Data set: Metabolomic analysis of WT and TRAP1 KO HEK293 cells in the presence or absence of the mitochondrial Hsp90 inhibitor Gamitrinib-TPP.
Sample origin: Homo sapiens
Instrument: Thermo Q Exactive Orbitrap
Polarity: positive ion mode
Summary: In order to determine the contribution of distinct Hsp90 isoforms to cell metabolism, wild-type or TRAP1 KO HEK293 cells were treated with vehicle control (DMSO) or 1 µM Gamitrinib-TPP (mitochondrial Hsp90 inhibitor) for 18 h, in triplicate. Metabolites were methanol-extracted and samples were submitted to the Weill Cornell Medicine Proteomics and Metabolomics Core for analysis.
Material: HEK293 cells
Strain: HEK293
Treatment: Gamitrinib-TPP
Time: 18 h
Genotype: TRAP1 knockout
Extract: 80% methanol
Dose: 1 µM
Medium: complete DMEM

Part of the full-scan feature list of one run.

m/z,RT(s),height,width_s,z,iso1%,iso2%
229.155,393,7.2e4,15,-,-,-
184.057,393,4.0e4,20,-,-,-
200.128,393,2.2e4,43,-,-,-
322.910,394,1.1e5,106,-,-,-
404.913,394,1.7e4,49,-,-,-
241.060,396,2.9e4,17,-,-,-
220.971,397,3.0e4,60,-,-,-
153.063,397,1.5e4,205,-,-,-
231.084,400,2.4e4,50,-,-,-
202.969,401,1.6e4,103,-,-,-
329.006,402,4.4e4,50,-,-,-
470.213,402,2.2e4,13,-,-,-
316.080,402,1.8e4,54,-,-,-
247.004,404,1.1e5,61,-,-,-
259.994,404,4.6e4,15,-,-,-
208.002,404,2.8e4,15,-,-,-
295.971,404,2.2e4,15,-,-,-
213.931,404,1.9e4,106,-,-,-
278.955,404,1.7e4,24,-,-,-
112.051,405,1.2e5,19,-,-,-
322.989,405,2.8e4,15,-,-,-
313.998,405,1.5e4,13,-,-,-
275.968,405,1.4e4,12,-,-,-
228.098,406,9.1e4,16,-,-,-
286.090,406,4.9e4,13,-,-,-
253.986,406,4.1e4,15,-,-,-
320.015,406,3.6e4,13,-,-,-
344.984,406,2.4e4,44,-,-,-
286.943,406,1.9e4,46,-,-,-
298.020,406,1.8e4,13,-,-,-
314.048,406,1.6e4,11,-,-,-
279.039,406,1.5e4,15,-,-,-
180.102,408,6.9e4,17,1,13,-
250.080,408,2.9e4,19,-,-,-
210.957,409,2.6e4,64,-,-,-
208.025,409,1.6e4,81,-,-,-
262.982,410,9.5e4,60,-,-,-
264.108,410,3.0e4,16,-,-,-
248.005,410,1.5e4,72,-,-,-
152.071,414,4.3e4,16,-,-,-
